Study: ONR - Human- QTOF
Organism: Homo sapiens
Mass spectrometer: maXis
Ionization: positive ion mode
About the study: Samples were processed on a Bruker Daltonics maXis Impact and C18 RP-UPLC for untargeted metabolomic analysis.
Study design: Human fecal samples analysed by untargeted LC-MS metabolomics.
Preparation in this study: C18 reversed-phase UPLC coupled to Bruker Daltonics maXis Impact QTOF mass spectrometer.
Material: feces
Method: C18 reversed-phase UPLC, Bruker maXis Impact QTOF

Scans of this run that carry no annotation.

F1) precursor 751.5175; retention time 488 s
Dominant [> 40 %]: 749.4556 751.5202 | Intermediate [10–40 %]: 748.4501 | Minor [≤ 10 %]: 125.0944 151.0771 163.1119 191.1083 207.1011 227.1280 241.1445 267.1189 283.1521 293.2163 295.1532 321.2057 507.2995 561.3466 563.3635 565.3768 591.3705 635.3882 747.4628

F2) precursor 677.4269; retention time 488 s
Dominant [> 40 %]: 675.4119 | Intermediate [10–40 %]: 227.1297 674.4217 674.4852 | Minor [≤ 10 %]: 171.1057 177.0914 191.1078 193.1226 229.1466 291.1992 335.1886 351.2190 371.2033 405.2271 465.2588 491.2934 517.3188 519.3428 529.3398 559.3351 561.3268 563.3556

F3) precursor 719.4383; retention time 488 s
Dominant [> 40 %]: 717.4331 719.4379 | Intermediate [10–40 %]: 193.1223 227.1319 716.4365 | Minor [≤ 10 %]: 123.0822 127.0738 135.0814 149.0971 189.1142 291.1988 307.2863 317.2131 401.2301 409.2499 433.2465 494.3275 533.3464 561.3380 577.3387 663.3547 677.4313

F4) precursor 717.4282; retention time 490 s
Dominant [> 40 %]: 715.4364 | Intermediate [10–40 %]: 121.0278 125.0973 141.0898 165.1302 171.1022 183.1004 211.0938 227.1312 245.1407 317.2040 333.2080 371.2537 391.2085 397.2164 401.2336 415.2249 531.3318 545.3509 601.3678 697.4336 714.4507

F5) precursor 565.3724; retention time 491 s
Dominant [> 40 %]: 563.3608 565.3719 | Intermediate [10–40 %]: 377.2698 449.2928 | Minor [≤ 10 %]: 107.0853 133.0655 133.1026 137.0964 149.1318 161.0954 163.1119 191.1044 193.1211 195.1031 227.1274 251.1284 267.1225 282.2863 289.1778 447.2809 545.3447 562.3672

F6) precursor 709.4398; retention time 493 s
Dominant [> 40 %]: 706.4294 707.4387 707.4850 709.4385 | Intermediate [10–40 %]: 227.1295 521.3134 522.3452 | Minor [≤ 10 %]: 123.0413 125.0960 127.0752 139.0788 161.1352 163.1147 167.1070 171.1020 189.1125 193.1212 281.1707 333.2021 393.2245 437.2148 691.4646

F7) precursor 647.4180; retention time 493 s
Dominant [> 40 %]: 645.4055 647.4147 | Intermediate [10–40 %]: 529.3493 644.4072 | Minor [≤ 10 %]: 211.1438 227.1317 229.1494 253.1516 267.1612 269.1860 291.1603 333.1696 393.2273 425.3445 437.3390 447.2367 505.3046 530.3556 531.3574 532.3721 533.3442 547.3652

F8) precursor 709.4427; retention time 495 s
Dominant [> 40 %]: 707.4362 709.4511 | Intermediate [10–40 %]: 227.1268 706.4432 | Minor [≤ 10 %]: 123.0419 125.0962 140.0676 183.1009 189.1185 211.0954 275.2035 305.1738 399.2410 409.2574 437.2205 505.3276 519.3357 521.3210 521.3559 593.3581 705.4127 705.4516

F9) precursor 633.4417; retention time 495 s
Dominant [> 40 %]: 631.4203 633.4421 | Intermediate [10–40 %]: 317.1761 333.1672 630.2437 630.4139 | Minor [≤ 10 %]: 145.0994 151.0768 151.1105 155.1077 227.1276 249.1460 261.1160 318.1774 319.1923 335.1845 345.2156 475.2934 508.2084 517.3185 519.3342 630.3691

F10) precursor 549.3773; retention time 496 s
Dominant [> 40 %]: 547.3612 549.3771 | Intermediate [10–40 %]: 509.2814 546.3511 | Minor [≤ 10 %]: 109.1018 319.1118 375.1740 431.2440 431.2737 510.2909 546.4019

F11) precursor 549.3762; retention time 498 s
Dominant [> 40 %]: 547.3630 549.3773 | Intermediate [10–40 %]: 509.2787 546.3544 546.4042 | Minor [≤ 10 %]: 95.0903 123.0420 221.1142 249.1092 375.1701 431.2379 510.2848

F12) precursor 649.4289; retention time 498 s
Dominant [> 40 %]: 647.4160 649.4272 | Intermediate [10–40 %]: 531.3680 646.3934 646.4395 | Minor [≤ 10 %]: 109.0683 109.1012 125.0977 133.1014 140.0700 163.1139 165.0884 193.1242 209.0838 227.1275 295.1504 333.1752 447.2736 531.2712 532.3737 533.3510 631.3951

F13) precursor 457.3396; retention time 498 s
Dominant [> 40 %]: 81.0693 93.0722 107.0828 109.0651 109.1001 121.1026 123.0824 135.0464 147.1193 149.1344 203.1467 203.1825 257.1194

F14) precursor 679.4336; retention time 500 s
Dominant [> 40 %]: 677.4317 677.4724 | Intermediate [10–40 %]: 676.4446 | Minor [≤ 10 %]: 107.0842 123.0825 125.0964 135.1158 155.1065 167.1106 171.1033 191.1060 225.1519 227.1277 245.1388 293.2073 333.1622 345.2043 407.2506 493.3431 519.3311 561.3467 661.3989

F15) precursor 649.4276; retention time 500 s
Dominant [> 40 %]: 647.4230 649.4319 | Intermediate [10–40 %]: 646.4062 | Minor [≤ 10 %]: 91.0564 143.1061 157.1021 163.1136 175.1494 227.1301 291.2004 335.1902 337.2018 365.1992 365.2375 407.2410 445.2964 461.2914 491.3300 493.3225 531.2615 531.3353 532.3322

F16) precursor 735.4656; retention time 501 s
Dominant [> 40 %]: 733.4395 735.4667 | Intermediate [10–40 %]: 547.3658 732.4633 | Minor [≤ 10 %]: 123.0438 163.1113 179.1075 211.0932 227.1348 249.1107 289.1487 311.0817 333.2071 391.2035 437.2191 438.2224 545.3475 549.3276 590.3726 617.3774 701.4127 717.4481

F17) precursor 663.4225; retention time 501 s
Dominant [> 40 %]: 661.4265 663.4171 | Intermediate [10–40 %]: 545.3452 547.3561 660.4224 | Minor [≤ 10 %]: 95.0849 107.0863 143.1051 193.1209 247.1416 289.1832 305.1772 317.1678 385.1801 435.2328 475.3246 503.3368 505.3516 546.3538 549.3242 643.3816 659.3932

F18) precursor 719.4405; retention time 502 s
Dominant [> 40 %]: 717.4525 719.4435 | Intermediate [10–40 %]: 716.4428 | Minor [≤ 10 %]: 93.0711 125.0942 133.1019 209.0828 227.1260 275.2036 308.2955 353.1962 401.2380 419.2432 461.2854 531.3484 533.3340 577.3283 601.3277 601.3768 603.3491 661.4286 715.4382

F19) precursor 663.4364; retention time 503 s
Dominant [> 40 %]: 661.4336 663.4337 | Intermediate [10–40 %]: 545.3442 660.4216 660.4557 | Minor [≤ 10 %]: 95.0856 137.0963 151.1140 155.1078 157.0877 227.1308 267.1538 281.1904 291.1574 317.1671 391.2101 403.2079 505.3191 519.2740 544.3351 547.3588 660.3874

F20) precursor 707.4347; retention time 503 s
Dominant [> 40 %]: 705.4483 707.4422 | Intermediate [10–40 %]: 227.1296 704.4290 704.4778 | Minor [≤ 10 %]: 123.0408 139.1132 151.1134 171.1005 245.1363 249.1408 335.1867 437.2198 467.2756 522.3419 533.3415 547.3253 547.3629 551.3237 589.3702 689.4609 703.4747

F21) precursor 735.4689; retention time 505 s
Dominant [> 40 %]: 733.4370 733.4820 735.4692 | Intermediate [10–40 %]: 227.1299 732.4391 732.4802 | Minor [≤ 10 %]: 139.1106 211.0938 237.1492 249.1494 257.1236 267.1227 307.1493 321.2451 363.2173 437.2271 449.2941 547.3668 563.3668 677.4738 717.4523 731.4323

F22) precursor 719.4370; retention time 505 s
Dominant [> 40 %]: 716.4441 717.4545 | Intermediate [10–40 %]: 125.0965 227.1272 228.1331 295.1549 417.2431 419.2430 531.3417 561.3527 716.4858 | Minor [≤ 10 %]: 83.0878 111.0800 183.1365 306.2764 308.2932 317.1759 418.2344 423.2076 505.3153 563.3616 577.3432

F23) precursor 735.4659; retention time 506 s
Dominant [> 40 %]: 733.4707 735.4680 | Intermediate [10–40 %]: 227.1272 732.4592 | Minor [≤ 10 %]: 151.1133 161.0980 167.1093 173.1335 193.0877 286.1978 289.1722 335.2205 421.2594 437.2214 439.2368 493.3082 519.2894 675.4238 699.4640 717.4724 718.4496 731.4512

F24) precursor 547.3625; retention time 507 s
Dominant [> 40 %]: 547.3642 | Intermediate [10–40 %]: 545.3500 545.4019 | Minor [≤ 10 %]: 81.0719 123.0412 123.0808 128.9520 151.0758 159.1166 193.1199 239.1882 271.1184 313.2736 361.2364 375.1742 403.2451 431.2780 459.3083 501.3437 527.3548 544.3061 544.3528

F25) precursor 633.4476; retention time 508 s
Dominant [> 40 %]: 631.4169 633.4510 | Intermediate [10–40 %]: 333.1693 | Minor [≤ 10 %]: 81.0731 141.0897 173.1037 233.1143 255.1749 279.1577 321.1697 335.1872 337.1631 363.2584 425.3453 433.3016 515.3255 612.4574 630.4070

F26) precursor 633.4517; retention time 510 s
Dominant [> 40 %]: 631.4161 633.4481 | Intermediate [10–40 %]: 333.1678 630.3982 | Minor [≤ 10 %]: 44.9360 99.0813 123.0814 155.1093 209.0792 221.1167 223.1338 307.1625 333.2047 335.1796 361.1992 517.3175 575.3989 617.3973

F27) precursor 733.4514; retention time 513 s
Dominant [> 40 %]: 731.4468 733.4532 | Intermediate [10–40 %]: 545.3515 730.4564 | Minor [≤ 10 %]: 165.0918 211.0888 259.1326 279.1598 291.1502 319.2305 349.2750 405.2316 437.2245 449.2882 533.3457 719.4689 729.4702

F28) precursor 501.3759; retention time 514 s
Dominant [> 40 %]: 501.3770 | Intermediate [10–40 %]: 499.3666 | Minor [≤ 10 %]: 95.0852 99.0441 146.0600 151.0769 165.1304 171.1008 192.0679 347.2226 445.2580 483.3465

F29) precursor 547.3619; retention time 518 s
Dominant [> 40 %]: 545.3480 545.4033 547.3608 | Minor [≤ 10 %]: 121.1071 137.0624 167.1058 195.0996 247.1322 263.1628 365.2481 431.2775 544.3263

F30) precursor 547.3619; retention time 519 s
Dominant [> 40 %]: 545.3453 545.4034 547.3603 | Minor [≤ 10 %]: 109.1045 111.0810 127.1101 226.9518 233.1190 235.1764 249.1076 291.1620 321.2384 445.2493 544.3655

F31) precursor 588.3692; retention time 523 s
Dominant [> 40 %]: 317.1744 588.3660 | Intermediate [10–40 %]: 153.1312 195.1056 313.2747 558.0171 585.3826 586.3713 | Minor [≤ 10 %]: 149.0947 179.0732 207.1030 245.1383

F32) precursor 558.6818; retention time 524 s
Dominant [> 40 %]: 558.6802 | Intermediate [10–40 %]: 261.1458 333.1960 | Minor [≤ 10 %]: 91.0523 97.0683 105.0738 109.0619 109.1022 119.0843 123.0409 216.9212 262.1513 281.1414 319.2302 401.2297 419.2370 443.2982 515.3645 555.3635

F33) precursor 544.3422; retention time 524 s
Dominant [> 40 %]: 544.3409 | Intermediate [10–40 %]: 541.3633 | Minor [≤ 10 %]: 89.0580 99.0436 133.1003 142.9387 149.0984 181.0839 207.1384 219.1745 542.3604

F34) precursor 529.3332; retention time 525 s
Dominant [> 40 %]: 529.3346 | Intermediate [10–40 %]: 109.1006 233.1166 321.2384 527.3346 | Minor [≤ 10 %]: 92.0564 119.0850 133.0664 135.0821 155.1045 175.0818 183.1023 275.1498 313.2762 322.2434 361.2370 513.3656 526.7269

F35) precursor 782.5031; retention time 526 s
Dominant [> 40 %]: 782.5016 | Minor [≤ 10 %]: 93.0703 109.1021 133.0859 141.0896 151.0791 151.1100 155.1119 161.1331 163.0770 193.1232 339.1795 505.3505 735.4400 779.5048 780.5056

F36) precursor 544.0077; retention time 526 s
Dominant [> 40 %]: 544.0065 | Intermediate [10–40 %]: 269.1363 541.3765 | Minor [≤ 10 %]: 107.0849 125.0967 135.1176 142.9399 145.0164 149.0950 151.0736 157.0874 239.1252 283.1136 431.2803 487.3227

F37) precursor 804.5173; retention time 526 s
Dominant [> 40 %]: 804.5148 | Intermediate [10–40 %]: 738.9739 801.5013 802.5013 | Minor [≤ 10 %]: 121.1020 125.0983 144.0772 197.0769 275.2003 433.2552 738.4694 739.4799 760.4965 761.4839

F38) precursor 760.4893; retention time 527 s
Dominant [> 40 %]: 760.4886 | Minor [≤ 10 %]: 89.0608 133.0865 144.0798 161.0965 167.1069 313.2758 419.2332 421.2509 427.2649 647.4062 757.4775 758.4783

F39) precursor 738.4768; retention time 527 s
Dominant [> 40 %]: 738.4746 | Minor [≤ 10 %]: 89.0604 133.0862 150.0975 166.0910 175.1131 221.1382 227.1313 265.1438 295.1537 337.2042 377.2272 419.2424 421.2452 481.2776 565.3468 619.3913 639.3758 735.4656 736.4797

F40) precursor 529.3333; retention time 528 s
Dominant [> 40 %]: 529.3383 | Intermediate [10–40 %]: 95.0854 199.1398 233.1165 275.1508 313.2697 321.2381 527.3304 | Minor [≤ 10 %]: 83.0849 109.1014 121.0646 173.1185 339.1432 421.2576 431.2502 455.3526

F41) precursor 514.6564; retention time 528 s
Dominant [> 40 %]: 514.6555 | Intermediate [10–40 %]: 109.0655 133.1017 165.0937 189.1655 256.2672 457.2864 499.3734 | Minor [≤ 10 %]: 191.1779 283.2741 512.3500

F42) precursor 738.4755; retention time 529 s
Dominant [> 40 %]: 738.4755 | Minor [≤ 10 %]: 89.0631 133.0857 149.0977 177.1139 227.1252 277.2091 285.1805 289.1631 347.2748 463.3069 481.2741 735.4708 736.4658

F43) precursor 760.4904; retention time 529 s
Dominant [> 40 %]: 760.4883 | Minor [≤ 10 %]: 125.0970 166.0899 225.1142 331.1788 485.3624 497.3776 694.4462 694.9427 757.4608 758.4406 758.5015 758.9863

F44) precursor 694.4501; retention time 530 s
Dominant [> 40 %]: 694.4500 | Minor [≤ 10 %]: 89.0613 133.0865 177.1137 691.4320 691.4770 692.4501

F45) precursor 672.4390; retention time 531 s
Dominant [> 40 %]: 672.4361 | Minor [≤ 10 %]: 89.0598 133.0860 177.1116 669.4283 670.4401

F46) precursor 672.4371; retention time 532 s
Dominant [> 40 %]: 672.4363 | Minor [≤ 10 %]: 89.0609 133.0870 144.0779 669.4357 670.4504

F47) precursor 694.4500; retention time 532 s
Dominant [> 40 %]: 694.4484 | Minor [≤ 10 %]: 89.0611 109.1017 125.0983 133.0862 227.1275 628.4175 650.9194 691.4371 691.4832 692.4456 692.4949

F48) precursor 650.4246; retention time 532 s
Dominant [> 40 %]: 650.4228 | Minor [≤ 10 %]: 133.0883 144.0769 647.4255 648.4402 648.4728

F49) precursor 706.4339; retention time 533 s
Dominant [> 40 %]: 672.4348 672.9399 | Intermediate [10–40 %]: 650.4198 673.4344 673.9376 703.4440 704.4467 | Minor [≤ 10 %]: 227.1266 237.1134 507.2971 547.3618 650.9292 671.4617 674.4498

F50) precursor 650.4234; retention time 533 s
Dominant [> 40 %]: 650.4230 | Minor [≤ 10 %]: 89.0604 133.0857 177.1137 647.4621 648.4231 648.4660

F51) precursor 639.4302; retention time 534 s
Dominant [> 40 %]: 606.3959 606.8961 | Intermediate [10–40 %]: 89.0594 283.2652 311.2958 607.4016 635.9039 636.4038 637.4323 | Minor [≤ 10 %]: 133.0866 144.0780 171.1038 177.1120 183.1026 209.0801 333.1854 485.3552 523.3583 593.3758 607.9026 636.9054 637.9005

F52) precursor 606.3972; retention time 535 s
Dominant [> 40 %]: 606.3969 | Minor [≤ 10 %]: 89.0605 133.0856 144.0774 177.1123 283.2619 603.4390 604.3964 604.4423

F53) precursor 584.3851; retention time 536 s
Dominant [> 40 %]: 584.3840 | Minor [≤ 10 %]: 89.0588 133.0857 155.1030 177.1136 261.1465 359.2219 558.0242 581.3677 581.4039 582.3720

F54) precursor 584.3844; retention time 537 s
Dominant [> 40 %]: 584.3829 | Minor [≤ 10 %]: 133.0878 177.1133 317.1742 581.3884

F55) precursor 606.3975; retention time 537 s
Dominant [> 40 %]: 606.3964 | Minor [≤ 10 %]: 133.0862 603.3953 603.4424 604.3959 604.4501

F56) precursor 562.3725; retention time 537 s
Dominant [> 40 %]: 562.3707 | Minor [≤ 10 %]: 133.0866 177.1111 261.1460 282.2808 310.3096 311.3154 327.3382 559.3632 559.4193 560.3671 560.4183

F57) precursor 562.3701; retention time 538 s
Dominant [> 40 %]: 562.3699 | Minor [≤ 10 %]: 89.0612 133.0843 144.0773 282.2825 283.2861 299.3095 310.3124 333.1923 377.2144 559.3623 559.4166 560.3177 560.3630 560.4233

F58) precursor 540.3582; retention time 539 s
Dominant [> 40 %]: 540.3564 | Minor [≤ 10 %]: 89.0622 111.0821 123.0831 125.0964 127.1108 133.0882 193.0829 211.0972 285.0066 327.2557 393.2295 537.3405 538.2972 538.3436 538.5817

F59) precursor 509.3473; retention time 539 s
Dominant [> 40 %]: 509.3457 | Intermediate [10–40 %]: 507.3344 507.3670 | Minor [≤ 10 %]: 123.0808 195.0633 237.1591 449.3092 506.3499 507.2804

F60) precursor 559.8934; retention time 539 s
Dominant [> 40 %]: 301.2153 558.3414 | Intermediate [10–40 %]: 89.0607 123.0456 144.0766 166.0897 177.1129 219.1045 282.2833 349.2700 377.2222 421.2426 503.2694 519.3146 520.3039 557.3421 557.3887
